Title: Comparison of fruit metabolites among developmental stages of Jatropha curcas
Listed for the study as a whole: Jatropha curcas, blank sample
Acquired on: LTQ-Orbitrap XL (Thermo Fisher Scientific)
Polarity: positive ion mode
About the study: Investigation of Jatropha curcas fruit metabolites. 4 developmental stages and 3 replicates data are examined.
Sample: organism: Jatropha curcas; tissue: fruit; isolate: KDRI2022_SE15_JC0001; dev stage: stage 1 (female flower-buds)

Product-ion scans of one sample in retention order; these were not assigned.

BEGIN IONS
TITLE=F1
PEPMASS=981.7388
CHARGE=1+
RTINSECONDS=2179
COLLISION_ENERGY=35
379.2226 14
419.3405 75
420.4174 30
437.3062 73
438.4025 67
455.1642 100
456.2456 54
472.7540 12
473.4119 35
474.3613 13
END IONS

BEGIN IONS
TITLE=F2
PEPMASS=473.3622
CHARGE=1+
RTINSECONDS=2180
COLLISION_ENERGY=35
191.1542 5
217.2265 6
235.1024 6
407.3102 6
419.3275 16
425.2779 6
437.2800 39
455.2039 100
END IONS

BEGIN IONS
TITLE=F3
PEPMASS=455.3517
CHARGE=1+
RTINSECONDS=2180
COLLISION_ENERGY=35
241.1692 5
259.1911 8
283.2155 5
379.1575 10
401.2968 7
407.2375 8
419.2965 41
425.2074 10
437.2968 100
438.3826 6
END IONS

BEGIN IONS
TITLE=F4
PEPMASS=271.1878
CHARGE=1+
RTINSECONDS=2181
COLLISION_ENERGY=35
133.0528 9
157.1985 12
159.1796 14
173.0330 6
229.2376 14
241.2992 7
243.2640 24
253.0371 100
254.2187 34
261.0730 7
END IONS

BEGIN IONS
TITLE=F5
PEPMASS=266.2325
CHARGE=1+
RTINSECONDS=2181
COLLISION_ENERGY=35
249.0199 100
END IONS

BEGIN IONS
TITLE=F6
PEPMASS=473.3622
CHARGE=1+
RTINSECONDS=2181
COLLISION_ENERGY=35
191.2389 11
217.1684 9
235.0699 18
408.3643 9
419.3982 17
420.4202 21
437.3155 12
438.2747 37
455.3052 43
456.4007 100
END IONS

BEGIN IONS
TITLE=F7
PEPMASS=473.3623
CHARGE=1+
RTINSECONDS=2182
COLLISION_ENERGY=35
191.1348 5
217.2017 6
235.1718 9
407.2443 8
419.2896 19
425.2703 6
437.2890 42
454.6703 14
455.3278 100
456.3991 5
END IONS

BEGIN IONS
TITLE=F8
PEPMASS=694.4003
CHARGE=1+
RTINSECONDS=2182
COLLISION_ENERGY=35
243.2624 8
335.2734 16
353.1829 72
497.1967 100
513.7126 6
514.7324 28
659.1447 47
676.5111 23
END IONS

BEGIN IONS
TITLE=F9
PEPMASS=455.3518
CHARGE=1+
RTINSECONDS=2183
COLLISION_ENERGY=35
241.2095 5
259.1748 7
379.1738 11
401.4146 6
407.2425 9
419.2987 38
425.1725 10
437.2934 100
438.3432 7
END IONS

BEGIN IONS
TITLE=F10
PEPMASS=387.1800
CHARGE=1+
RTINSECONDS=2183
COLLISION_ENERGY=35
119.0401 28
127.0412 42
137.0846 9
145.0482 12
233.0965 18
245.0753 13
263.0340 59
265.0622 33
281.0232 100
369.1532 15
END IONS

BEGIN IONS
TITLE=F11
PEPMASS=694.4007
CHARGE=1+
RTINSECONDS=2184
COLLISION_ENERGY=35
243.1911 8
261.2272 13
335.2883 19
353.1760 75
497.1629 100
514.6151 28
659.1547 44
676.6102 20
END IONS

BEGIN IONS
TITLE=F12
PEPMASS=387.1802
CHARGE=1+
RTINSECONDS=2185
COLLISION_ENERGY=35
119.0158 26
127.0316 32
137.0716 9
144.9509 10
233.0708 14
244.9904 9
263.0078 48
265.1075 27
281.0352 100
369.1896 22
END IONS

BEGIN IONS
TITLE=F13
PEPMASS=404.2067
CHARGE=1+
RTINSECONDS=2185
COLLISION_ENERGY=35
386.4417 24
387.0438 100
END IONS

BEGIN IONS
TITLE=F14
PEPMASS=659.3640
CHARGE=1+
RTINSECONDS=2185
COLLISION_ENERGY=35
335.3308 88
351.2912 35
369.3377 45
377.3055 34
387.2697 24
419.2613 22
443.2645 100
461.2527 75
479.2457 93
497.2021 33
END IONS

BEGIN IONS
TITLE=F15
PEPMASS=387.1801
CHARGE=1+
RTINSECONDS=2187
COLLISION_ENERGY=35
127.0267 34
137.0081 9
145.0759 12
203.1745 5
233.0433 16
245.1095 12
263.0012 51
265.1366 31
281.0604 100
369.2172 24
END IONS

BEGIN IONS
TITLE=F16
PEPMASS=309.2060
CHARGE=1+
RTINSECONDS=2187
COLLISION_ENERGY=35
291.2392 100
END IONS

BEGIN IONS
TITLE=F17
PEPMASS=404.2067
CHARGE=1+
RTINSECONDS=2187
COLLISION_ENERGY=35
386.9791 100
END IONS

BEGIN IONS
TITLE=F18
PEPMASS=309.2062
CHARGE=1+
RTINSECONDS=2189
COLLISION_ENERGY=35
291.2183 100
END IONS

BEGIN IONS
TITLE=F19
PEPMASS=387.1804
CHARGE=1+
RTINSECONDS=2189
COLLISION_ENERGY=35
119.1091 23
127.0142 37
137.1154 9
144.9926 10
233.0607 15
245.0764 11
263.0237 54
264.9688 28
281.0436 100
369.1410 28
END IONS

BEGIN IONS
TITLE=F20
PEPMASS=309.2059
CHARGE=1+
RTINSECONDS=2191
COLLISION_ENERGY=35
291.1607 100
END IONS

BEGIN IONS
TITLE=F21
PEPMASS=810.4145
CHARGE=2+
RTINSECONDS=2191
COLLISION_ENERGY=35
665.9196 11
679.7747 33
680.5009 26
736.5771 100
737.4703 8
787.9207 11
801.9064 43
1164.4617 22
1165.4799 12
1221.5243 8
END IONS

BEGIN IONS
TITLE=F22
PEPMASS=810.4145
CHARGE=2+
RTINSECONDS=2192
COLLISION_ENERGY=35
665.8190 8
679.8082 27
680.4846 30
722.6462 14
736.5517 100
737.5185 19
787.9971 16
801.6967 13
1164.4758 17
1165.5940 12
END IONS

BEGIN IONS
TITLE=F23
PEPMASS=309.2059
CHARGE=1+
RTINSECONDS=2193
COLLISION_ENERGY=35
244.0778 7
265.9007 4
280.0237 6
282.1158 4
291.2092 100
END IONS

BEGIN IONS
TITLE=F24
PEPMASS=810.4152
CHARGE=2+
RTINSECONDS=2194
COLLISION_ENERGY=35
666.0924 24
679.8287 41
680.5162 53
722.5867 24
736.3145 100
737.1337 98
788.5628 16
801.9757 19
1164.5116 31
1165.5228 20
END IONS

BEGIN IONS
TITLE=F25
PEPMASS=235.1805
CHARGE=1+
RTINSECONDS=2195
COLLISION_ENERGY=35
86.0325 100
87.0601 6
END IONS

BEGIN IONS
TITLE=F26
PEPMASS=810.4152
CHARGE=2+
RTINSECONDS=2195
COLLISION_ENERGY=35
666.0652 13
679.8397 27
680.5418 31
722.6306 12
736.6111 100
737.6057 18
788.0535 17
801.7675 22
1164.4777 20
1165.5234 13
END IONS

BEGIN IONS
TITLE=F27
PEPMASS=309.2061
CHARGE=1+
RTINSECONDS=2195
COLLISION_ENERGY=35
281.0243 4
291.2828 100
END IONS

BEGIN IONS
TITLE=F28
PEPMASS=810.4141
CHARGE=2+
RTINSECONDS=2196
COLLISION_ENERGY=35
680.0855 51
681.0379 12
722.6597 14
736.5631 100
737.5428 22
787.8828 10
788.7775 8
801.7002 11
1164.3892 19
1165.4836 13
END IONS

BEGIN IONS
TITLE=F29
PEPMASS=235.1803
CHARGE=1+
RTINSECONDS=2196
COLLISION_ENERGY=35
86.0067 100
87.1089 6
166.1167 5
END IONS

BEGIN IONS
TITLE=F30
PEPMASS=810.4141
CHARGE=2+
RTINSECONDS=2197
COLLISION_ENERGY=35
666.0654 23
680.0454 73
722.5854 19
736.3216 83
737.0164 100
788.0960 25
801.7978 45
1065.4510 14
1164.5007 26
1165.4249 17
END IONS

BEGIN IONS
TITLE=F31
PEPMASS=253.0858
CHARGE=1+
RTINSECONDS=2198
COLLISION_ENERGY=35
129.0780 13
150.9805 100
152.0352 8
167.0998 4
185.1555 4
196.9631 5
225.1851 9
235.1453 7
238.0792 14
END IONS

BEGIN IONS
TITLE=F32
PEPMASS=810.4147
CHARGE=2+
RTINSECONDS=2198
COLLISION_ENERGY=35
666.5424 17
680.0652 84
681.0294 19
722.6501 23
736.3603 100
737.0626 92
788.5767 21
802.0463 18
1164.4390 33
1165.4713 22
END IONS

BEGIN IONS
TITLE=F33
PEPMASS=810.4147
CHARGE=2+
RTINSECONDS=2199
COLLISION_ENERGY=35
666.1608 16
680.3032 72
722.7778 16
736.3729 27
737.0746 100
788.2448 16
802.2120 57
1164.4468 12
1165.5184 23
1222.5300 11
END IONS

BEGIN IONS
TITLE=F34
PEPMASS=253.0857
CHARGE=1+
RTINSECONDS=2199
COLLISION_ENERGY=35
129.0993 14
151.0056 100
152.0242 8
197.0898 4
225.1963 7
238.0842 19
END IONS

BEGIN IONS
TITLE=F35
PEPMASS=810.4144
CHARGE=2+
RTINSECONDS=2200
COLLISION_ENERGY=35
666.0278 10
679.7870 25
680.6295 35
722.5776 13
736.6046 100
737.6215 16
788.0446 16
801.7228 13
1164.4485 19
1165.5051 12
END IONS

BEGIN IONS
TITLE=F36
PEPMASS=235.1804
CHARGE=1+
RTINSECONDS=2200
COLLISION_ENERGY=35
86.0453 100
87.0442 6
166.1672 4
END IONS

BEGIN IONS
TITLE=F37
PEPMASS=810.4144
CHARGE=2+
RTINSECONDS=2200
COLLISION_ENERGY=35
666.2093 19
679.8536 27
680.4951 54
722.7012 17
736.3287 47
737.0483 100
788.5943 18
802.0875 76
1164.3982 19
1165.5015 23
END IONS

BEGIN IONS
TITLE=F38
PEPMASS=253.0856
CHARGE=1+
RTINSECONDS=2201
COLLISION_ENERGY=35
129.1008 13
151.0091 100
152.0538 8
197.1323 6
225.1091 8
238.0608 15
END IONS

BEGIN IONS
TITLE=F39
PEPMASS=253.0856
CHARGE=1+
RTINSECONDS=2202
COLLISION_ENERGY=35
129.0076 14
151.0225 100
152.0725 8
197.0388 5
225.0448 8
238.0065 17
END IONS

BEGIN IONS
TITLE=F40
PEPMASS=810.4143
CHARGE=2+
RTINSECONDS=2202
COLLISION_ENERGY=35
679.8748 59
680.5181 57
722.5923 22
736.3051 100
736.9358 92
737.5428 30
788.5623 17
801.7416 24
1164.4380 36
1165.4941 20
END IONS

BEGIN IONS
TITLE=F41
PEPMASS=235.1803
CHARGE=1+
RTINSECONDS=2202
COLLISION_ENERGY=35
86.0662 100
87.0680 45
150.9504 5
166.0558 38
END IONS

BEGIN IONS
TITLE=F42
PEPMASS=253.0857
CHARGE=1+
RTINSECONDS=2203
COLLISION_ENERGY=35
129.0063 15
150.9987 100
151.9649 9
197.1949 4
225.1247 9
238.1541 17
END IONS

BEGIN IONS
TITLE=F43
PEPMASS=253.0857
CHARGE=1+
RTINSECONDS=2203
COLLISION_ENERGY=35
103.1039 4
129.0114 11
151.0279 100
152.1217 9
197.0979 4
225.1547 8
238.1208 19
END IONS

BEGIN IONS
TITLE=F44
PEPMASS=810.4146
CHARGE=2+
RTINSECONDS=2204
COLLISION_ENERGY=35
666.1232 14
680.1151 55
681.1166 10
722.7094 12
736.6059 100
737.5809 17
788.0629 14
801.7734 12
1164.5146 19
1165.5532 11
END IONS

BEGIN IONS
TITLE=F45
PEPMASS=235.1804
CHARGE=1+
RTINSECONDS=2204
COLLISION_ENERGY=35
86.0213 100
87.1016 53
151.1220 6
166.0835 44
END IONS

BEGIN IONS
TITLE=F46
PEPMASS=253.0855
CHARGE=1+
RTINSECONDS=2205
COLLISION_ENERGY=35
128.9951 14
150.9933 100
152.0270 9
167.1481 5
225.0292 7
238.0963 19
END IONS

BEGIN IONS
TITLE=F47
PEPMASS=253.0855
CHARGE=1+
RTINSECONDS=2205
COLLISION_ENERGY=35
129.1088 12
151.0310 100
152.1320 9
167.2060 5
197.2251 6
225.1467 10
238.1363 18
END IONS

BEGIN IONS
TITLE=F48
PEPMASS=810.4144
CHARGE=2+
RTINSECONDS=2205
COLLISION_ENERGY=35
666.0916 14
679.8113 27
680.5632 32
722.6470 15
736.5793 100
737.6104 17
787.8444 10
801.8960 15
1164.4893 18
1165.4958 12
END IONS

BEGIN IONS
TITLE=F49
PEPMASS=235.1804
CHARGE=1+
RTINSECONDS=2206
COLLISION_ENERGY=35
86.0656 100
87.0495 52
151.0691 6
166.0795 47
END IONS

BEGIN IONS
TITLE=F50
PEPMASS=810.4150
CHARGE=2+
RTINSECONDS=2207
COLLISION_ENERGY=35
666.0836 14
679.7745 27
680.4904 28
722.6274 12
736.5903 100
737.5381 19
788.4907 10
801.6932 12
1164.4501 20
1165.5491 12
END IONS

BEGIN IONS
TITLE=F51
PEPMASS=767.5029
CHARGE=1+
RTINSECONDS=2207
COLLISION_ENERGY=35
654.3029 6
731.4464 6
739.3204 7
749.3193 100
END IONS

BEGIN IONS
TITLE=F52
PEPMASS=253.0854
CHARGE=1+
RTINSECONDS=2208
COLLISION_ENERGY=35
129.0660 18
151.0307 100
152.0234 8
167.1073 5
197.1136 5
225.2049 14
238.1229 16
END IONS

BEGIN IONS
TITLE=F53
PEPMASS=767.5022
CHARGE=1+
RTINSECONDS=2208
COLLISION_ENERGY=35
654.2737 7
722.2525 4
731.4591 6
739.3476 8
749.3374 100
750.3862 34
END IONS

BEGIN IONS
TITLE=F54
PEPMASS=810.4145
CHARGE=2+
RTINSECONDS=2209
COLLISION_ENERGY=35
665.8495 9
680.1170 56
722.4165 10
736.6346 100
788.1913 17
802.0345 32
1065.4553 10
1164.4434 20
1165.4565 10
1221.5271 9
END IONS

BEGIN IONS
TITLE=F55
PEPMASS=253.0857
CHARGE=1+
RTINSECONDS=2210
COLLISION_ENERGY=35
151.0064 100
152.1329 10
225.1214 6
238.0679 15
END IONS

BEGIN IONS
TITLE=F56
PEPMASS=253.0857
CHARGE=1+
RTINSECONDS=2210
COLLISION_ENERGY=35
129.0596 11
151.0099 100
152.0939 10
179.1137 5
225.1950 8
238.1778 16
END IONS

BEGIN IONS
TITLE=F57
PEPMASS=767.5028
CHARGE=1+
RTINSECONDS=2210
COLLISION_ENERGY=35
654.2393 6
722.3304 4
731.3613 6
739.2948 8
749.3439 100
750.3458 34
END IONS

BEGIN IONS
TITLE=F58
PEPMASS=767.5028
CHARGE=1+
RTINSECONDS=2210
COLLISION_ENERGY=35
654.2548 6
731.4757 5
739.2537 8
749.3563 100
750.3602 39
751.4091 6
END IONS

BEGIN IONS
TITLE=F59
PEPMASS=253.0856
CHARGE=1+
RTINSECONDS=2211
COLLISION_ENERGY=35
103.0585 4
129.1167 12
151.0341 100
152.0939 8
197.1549 4
225.1195 10
238.2207 11
END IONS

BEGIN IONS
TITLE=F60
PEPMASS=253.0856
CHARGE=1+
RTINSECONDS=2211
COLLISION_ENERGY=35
129.0077 15
150.9875 100
151.9779 10
167.1000 5
225.0553 9
238.0444 16
END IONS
